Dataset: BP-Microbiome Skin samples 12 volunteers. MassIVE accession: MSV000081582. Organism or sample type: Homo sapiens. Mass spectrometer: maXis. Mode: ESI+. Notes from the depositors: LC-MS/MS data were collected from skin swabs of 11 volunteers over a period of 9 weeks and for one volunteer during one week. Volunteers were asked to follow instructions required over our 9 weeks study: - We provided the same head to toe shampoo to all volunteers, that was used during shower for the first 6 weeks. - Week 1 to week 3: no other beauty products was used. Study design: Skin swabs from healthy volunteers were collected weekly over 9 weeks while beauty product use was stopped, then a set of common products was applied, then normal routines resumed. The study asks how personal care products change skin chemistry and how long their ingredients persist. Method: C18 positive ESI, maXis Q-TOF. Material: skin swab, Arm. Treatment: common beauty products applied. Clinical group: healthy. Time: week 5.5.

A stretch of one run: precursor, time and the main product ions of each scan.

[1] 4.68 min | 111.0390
- major: 88.022 / 99.013 / 96.007 / 97.030

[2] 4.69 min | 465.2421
- major: 133.064 / 134.071 / 215.143 / 147.028 / 140.071 / 307.179 / 135.084 / 207.097 / 449.226 / 273.177 / 140.052 / 376.254 / 449.259 / 174.082 / 237.161 / 225.049 / 429.229 / 282.231

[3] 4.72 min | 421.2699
- major: 240.237 / 232.049 / 214.144 / 419.239 / 203.131 / 139.045 / 357.220 / 245.106 / 250.155 / 133.049 / 123.045 / 387.242 / 275.202 / 361.056 / 385.265 / 362.243 / 402.979 / 258.132

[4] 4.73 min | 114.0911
- major: 114.092 / 110.190

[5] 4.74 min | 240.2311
- major: 240.231
- moderate: 89.057 / 97.065 / 200.127 / 184.175 / 183.168 / 200.251 / 123.078 / 210.039 / 151.110 / 161.136
- minor: 205.124 / 165.128 / 106.038

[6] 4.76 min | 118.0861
- major: 118.086
- moderate: 118.025 / 117.973

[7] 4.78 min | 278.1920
- major: 278.195 / 233.135 / 101.062 / 109.100 / 207.102 / 217.093 / 219.151 / 227.121 / 191.088 / 171.133 / 220.020 / 260.209 / 170.954 / 200.873
- moderate: 233.255

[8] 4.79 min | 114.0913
- major: 114.092
- moderate: 102.510

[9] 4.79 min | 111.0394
- major: 99.013 / 107.517 / 99.533 / 108.021 / 108.536 / 98.512 / 88.022
- moderate: 98.804 / 100.419 / 98.678

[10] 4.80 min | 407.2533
- major: 407.255 / 139.050
- moderate: 111.081 / 156.075 / 391.211 / 141.129 / 209.159 / 353.148 / 115.037 / 306.998 / 223.065 / 140.057 / 121.064 / 302.811 / 247.102 / 139.077 / 121.042 / 161.136

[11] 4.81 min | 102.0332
- major: 97.026 / 88.022 / 97.528
- moderate: 80.226

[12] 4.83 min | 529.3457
- major: 529.349 / 143.110 / 527.199 / 123.115 / 498.756 / 467.105 / 469.213 / 432.324 / 188.913 / 133.085 / 527.266 / 127.075 / 176.100 / 339.113 / 342.254 / 297.124 / 393.041 / 339.263

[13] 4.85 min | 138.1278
- major: 138.126 / 102.969

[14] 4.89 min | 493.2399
- major: 493.242 / 133.087 / 377.211 / 117.094 / 459.291 / 121.064 / 361.135 / 166.082 / 188.949 / 251.115 / 329.121 / 491.294 / 366.051 / 455.281 / 105.066 / 182.088 / 245.119 / 457.280

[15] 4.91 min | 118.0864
- major: 118.086
- moderate: 107.397

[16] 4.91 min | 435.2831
- major: 435.285
- moderate: 433.014 / 341.691 / 433.225 / 95.062 / 381.178 / 340.212 / 140.051 / 388.267 / 135.123 / 280.987 / 139.047 / 336.147 / 401.253 / 192.107 / 205.116 / 123.076 / 213.130

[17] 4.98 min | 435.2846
- major: 435.287
- moderate: 139.051 / 415.125 / 417.278 / 109.106 / 418.273 / 140.052 / 149.135 / 135.116 / 113.095 / 115.079 / 389.217 / 175.098 / 242.177 / 120.088 / 160.128 / 121.040 / 370.213

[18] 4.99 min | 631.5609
- major: 316.284 / 317.288 / 280.264
- moderate: 236.103 / 299.173 / 328.886 / 278.242 / 163.108 / 213.130 / 248.238 / 225.145 / 298.279 / 628.326 / 204.177 / 269.082 / 423.184 / 482.185 / 369.226

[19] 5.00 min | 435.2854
- major: 435.284
- moderate: 416.272 / 139.051 / 373.194 / 121.043 / 176.092 / 118.087 / 139.117 / 230.996 / 167.029 / 293.142 / 280.267 / 217.143 / 417.157 / 150.958 / 233.264 / 220.020 / 197.062

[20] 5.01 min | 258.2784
- major: 258.279 / 125.102
- moderate: 252.086 / 83.087 / 200.231 / 103.048

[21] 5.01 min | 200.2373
- major: 200.233
- moderate: 143.087 / 93.065 / 95.082 / 99.044 / 138.102 / 168.935

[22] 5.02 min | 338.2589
- major: 229.180 / 321.259 / 230.196 / 237.106 / 85.067 / 263.203 / 209.118 / 319.189 / 303.202 / 275.254 / 155.137 / 296.901
- moderate: 336.238 / 151.120 / 101.058 / 275.304

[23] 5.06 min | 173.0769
- major: 173.076 / 117.070 / 141.089 / 146.079

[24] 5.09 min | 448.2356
- major: 133.064 / 297.132
- moderate: 134.068 / 298.138 / 352.969 / 111.046 / 209.104 / 245.141 / 357.251 / 97.065 / 293.799 / 299.142 / 291.157 / 411.246 / 210.777 / 147.069 / 84.067 / 395.259

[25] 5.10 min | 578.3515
- major: 227.127 / 323.930 / 403.259 / 246.144 / 544.336 / 118.094 / 212.174 / 185.118 / 303.116 / 369.123 / 561.330 / 125.097 / 177.093 / 523.354 / 213.113 / 290.100 / 111.077 / 295.170

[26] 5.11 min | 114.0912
- major: 114.092
- moderate: 91.931

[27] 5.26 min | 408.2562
- major: 216.923 / 342.026 / 355.277 / 389.219 / 364.258 / 263.235 / 80.947 / 406.290 / 209.115 / 146.994 / 350.292 / 201.065 / 367.060 / 192.181 / 239.176 / 245.218 / 264.246 / 305.158

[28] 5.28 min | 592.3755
- major: 227.126 / 575.351 / 541.329 / 246.144 / 228.132 / 293.212 / 369.228 / 557.353 / 143.106 / 558.334 / 195.128 / 354.109 / 177.127 / 399.240 / 405.750 / 417.250 / 576.402 / 125.097

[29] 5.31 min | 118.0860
- major: 118.085

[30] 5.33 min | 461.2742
- major: 245.137 / 397.231 / 191.108 / 119.085 / 183.103 / 330.814 / 415.239 / 143.103 / 273.173 / 363.208 / 227.128 / 263.164 / 443.268 / 364.050 / 444.343 / 326.971 / 99.079 / 416.999

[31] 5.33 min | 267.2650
- major: 98.980 / 251.153 / 95.086 / 133.968 / 251.229 / 263.151 / 190.853 / 224.123 / 225.064 / 135.081 / 218.081 / 238.255 / 239.253 / 229.202 / 249.144

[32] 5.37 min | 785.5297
- major: 268.264 / 371.327
- moderate: 269.268 / 372.330
- minor: 393.306 / 437.193 / 270.271

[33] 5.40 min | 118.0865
- major: 118.086
- moderate: 117.073 / 118.287 / 118.419

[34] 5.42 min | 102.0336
- major: 97.028 / 88.025 / 85.025

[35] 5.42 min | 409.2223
- major: 409.219 / 356.289 / 189.137 / 263.145 / 278.135 / 371.150 / 355.304 / 358.262 / 387.194 / 264.013 / 263.235 / 285.083 / 349.036 / 211.112 / 370.147 / 393.277 / 218.140
- moderate: 241.117

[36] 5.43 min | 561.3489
- major: 503.232 / 353.253 / 184.070 / 265.945 / 277.095 / 263.077 / 507.356 / 338.107 / 188.064 / 235.132 / 344.195 / 506.273 / 513.996 / 536.492 / 95.064 / 386.244 / 559.298 / 559.331

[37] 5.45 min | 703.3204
- major: 363.158 / 381.165 / 364.164 / 382.167
- moderate: 255.192 / 235.014 / 687.397 / 269.082 / 235.233 / 341.096 / 155.107 / 491.356 / 321.263 / 363.106 / 531.283 / 321.188 / 391.254 / 420.289

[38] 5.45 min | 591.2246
- major: 249.151 / 414.016 / 393.096 / 245.148 / 157.139 / 204.112 / 316.669 / 277.144 / 172.105 / 227.127 / 536.290 / 391.207 / 385.194 / 557.337 / 208.145 / 309.196 / 343.045 / 126.098

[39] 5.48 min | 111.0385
- major: 88.023 / 79.021 / 87.004 / 99.012 / 97.024 / 109.033 / 106.961 / 89.875 / 100.011
- moderate: 100.121 / 92.864 / 93.913

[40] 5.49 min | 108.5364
- major: 98.016 / 97.988 / 86.012 / 101.889 / 98.856

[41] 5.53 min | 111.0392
- major: 100.035 / 98.025 / 88.022 / 99.012 / 90.007

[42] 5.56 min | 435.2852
- major: 417.276 / 435.279 / 433.034 / 127.073 / 261.175 / 279.216 / 419.287 / 226.235 / 433.258 / 366.308 / 125.095 / 337.106 / 416.264 / 252.974 / 195.100 / 159.112 / 346.071 / 393.116

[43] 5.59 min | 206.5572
- major: 204.056 / 195.048 / 160.991 / 179.004 / 105.033 / 197.013 / 106.038
- moderate: 186.044 / 115.111 / 128.960 / 195.011 / 180.007 / 182.971

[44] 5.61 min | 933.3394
- major: 337.104 / 619.217 / 311.125 / 155.067 / 305.175 / 323.211 / 168.109 / 477.165 / 620.220 / 133.101 / 419.271 / 291.181 / 316.191 / 319.000 / 915.469 / 288.173 / 651.249 / 914.549

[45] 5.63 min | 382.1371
- major: 382.142 / 208.966 / 114.093 / 190.960 / 345.180 / 343.130 / 353.185 / 177.116 / 337.153 / 259.094 / 321.166 / 307.193 / 322.172
- moderate: 288.950 / 359.131 / 350.180 / 123.117 / 311.118

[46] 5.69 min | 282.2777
- major: 282.275 / 168.179 / 263.206 / 242.911 / 263.238 / 174.142 / 137.099 / 264.258 / 128.061
- moderate: 207.045 / 221.941 / 265.209 / 167.172 / 115.079 / 121.103 / 267.074 / 228.029

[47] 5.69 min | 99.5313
- major: 97.028 / 88.022 / 97.526 / 97.008 / 90.526
- moderate: 97.581

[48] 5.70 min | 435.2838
- major: 400.225 / 121.037 / 301.933 / 281.130 / 417.275 / 349.207 / 282.136 / 309.210 / 412.125 / 352.166 / 163.146 / 340.106 / 253.138 / 433.233 / 319.079 / 392.718 / 418.238 / 435.284

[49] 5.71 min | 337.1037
- major: 150.066 / 299.159 / 335.217 / 136.070 / 123.122 / 165.128 / 284.882 / 273.184 / 97.106 / 197.113 / 291.235 / 211.003 / 275.060 / 80.945 / 324.087 / 320.686 / 329.236 / 140.066

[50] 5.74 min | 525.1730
- major: 525.173
- moderate: 180.079 / 490.224 / 357.247 / 142.994 / 419.751 / 141.056 / 335.145 / 367.193 / 186.071 / 242.880 / 109.104 / 229.015 / 445.299 / 125.040 / 413.147 / 200.138 / 510.356

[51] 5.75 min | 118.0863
- major: 118.088
- moderate: 116.660

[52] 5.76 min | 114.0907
- major: 114.093 / 94.042

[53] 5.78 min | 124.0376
- major: 100.031 / 97.065 / 88.952

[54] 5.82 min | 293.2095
- major: 293.211 / 101.066 / 151.115 / 271.029 / 276.268 / 221.127 / 105.070 / 140.144 / 250.935 / 233.158 / 161.093 / 223.127 / 253.224 / 198.163 / 248.006 / 228.982
- moderate: 178.007 / 265.721

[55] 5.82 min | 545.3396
- major: 543.333 / 433.701 / 158.918 / 511.574 / 348.167 / 381.190 / 110.978 / 329.156 / 350.992 / 403.247 / 147.117 / 345.198 / 305.205 / 267.158 / 193.117 / 346.237 / 213.156 / 529.141

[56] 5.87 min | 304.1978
- major: 265.132 / 111.113 / 113.062 / 284.300 / 201.172 / 285.273 / 169.098 / 224.826 / 99.095 / 262.252 / 215.053 / 267.194 / 302.303
- moderate: 225.222

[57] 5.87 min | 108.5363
- major: 98.512 / 81.937

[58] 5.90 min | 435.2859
- major: 435.282 / 209.176 / 125.064 / 305.137 / 263.241 / 301.174 / 335.218 / 381.186 / 372.239 / 278.181 / 371.242 / 257.194 / 417.226
- moderate: 341.265 / 418.282 / 383.164 / 162.986 / 432.286

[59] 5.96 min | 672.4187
- major: 331.285 / 313.276 / 83.989 / 167.108 / 639.372 / 332.283 / 515.376 / 357.145 / 197.115 / 239.244 / 275.185 / 592.239 / 604.386 / 229.205 / 287.188 / 292.172 / 344.102 / 374.263

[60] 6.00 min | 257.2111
- major: 257.208
- moderate: 224.197 / 239.204 / 125.060 / 121.107 / 177.172 / 106.081 / 111.115 / 201.183 / 95.084 / 133.087 / 125.102 / 183.174 / 239.161 / 114.059 / 172.086 / 213.003 / 109.846

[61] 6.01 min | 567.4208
- major: 293.207 / 297.207 / 149.059 / 565.331 / 277.217 / 565.365 / 357.218 / 492.541 / 295.210 / 442.271 / 145.055 / 294.214 / 345.402 / 211.130 / 97.100 / 536.330 / 191.144 / 306.788

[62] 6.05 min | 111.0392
- major: 99.531 / 98.514 / 108.538 / 90.526 / 99.012 / 87.005 / 90.007
- moderate: 109.513

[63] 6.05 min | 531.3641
- major: 531.370 / 157.107 / 416.286 / 529.365
- moderate: 275.195 / 174.137 / 109.100 / 165.092 / 95.084 / 473.321 / 528.443 / 209.150 / 439.150 / 136.072 / 124.991 / 413.267 / 331.191 / 269.102

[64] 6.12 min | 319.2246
- major: 319.222 / 232.894 / 159.116 / 160.038 / 255.221 / 279.250 / 95.082 / 301.215 / 310.165 / 219.207 / 277.909
- moderate: 255.259 / 226.091 / 237.054

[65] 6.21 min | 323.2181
- major: 321.237 / 323.222 / 309.178 / 87.046 / 241.167 / 261.921 / 262.136 / 289.203 / 280.191 / 236.876
- moderate: 285.278 / 101.060 / 307.761 / 265.213

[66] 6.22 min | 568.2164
- major: 149.060 / 342.098 / 193.087 / 341.105
- moderate: 150.065 / 318.213 / 526.753 / 453.386 / 531.357 / 99.077 / 350.888 / 151.071 / 235.133 / 104.108 / 227.172 / 385.206 / 95.047 / 468.167

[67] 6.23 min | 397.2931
- major: 397.298 / 142.939 / 353.705 / 186.055 / 379.311 / 132.069 / 293.275 / 395.239 / 195.953 / 345.184
- moderate: 366.192 / 269.229 / 296.296 / 369.196 / 251.885 / 184.108 / 266.185 / 135.114

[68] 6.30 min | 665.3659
- major: 365.138 / 366.138
- moderate: 367.142 / 665.373 / 171.040 / 220.150 / 546.349 / 314.878 / 257.146 / 482.704 / 503.299 / 419.177 / 275.119 / 533.375 / 629.388 / 305.250 / 359.000 / 475.206

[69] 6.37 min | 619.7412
- major: 133.084 / 293.176 / 293.220 / 353.249 / 147.100 / 171.011 / 199.113 / 614.052 / 428.759 / 217.148 / 425.317 / 167.077 / 425.284 / 619.745 / 140.071 / 307.088 / 338.272 / 147.076

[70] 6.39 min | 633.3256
- major: 633.323
- moderate: 513.379 / 631.455 / 626.404 / 195.089 / 311.223 / 155.097 / 426.831 / 269.203 / 434.264 / 554.464 / 542.365 / 616.311 / 229.154 / 337.209 / 131.066 / 211.058 / 283.284

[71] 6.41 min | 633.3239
- major: 633.327 / 513.380
- moderate: 199.133 / 111.075 / 168.042 / 308.183 / 251.125 / 595.451 / 109.089 / 317.189 / 396.778 / 213.148 / 334.240 / 360.259 / 581.500 / 261.107 / 133.085 / 297.209

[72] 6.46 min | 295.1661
- major: 295.170 / 175.117 / 161.108 / 277.171 / 276.162 / 127.899 / 205.937 / 200.150 / 221.115 / 277.213
- moderate: 103.060 / 153.125 / 223.127 / 293.209 / 279.230

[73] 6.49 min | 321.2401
- major: 321.244 / 210.126 / 275.153 / 222.886 / 281.213 / 155.181 / 265.138 / 303.289 / 97.102
- moderate: 147.081 / 286.249 / 199.206 / 319.223 / 285.245 / 239.063 / 305.269 / 317.670 / 257.143

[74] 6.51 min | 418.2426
- major: 187.021 / 271.081 / 169.012 / 215.013 / 416.310 / 332.222 / 346.178 / 159.034 / 141.017 / 306.991 / 293.094 / 244.096 / 264.158 / 385.288 / 189.033 / 297.267 / 268.141 / 401.212
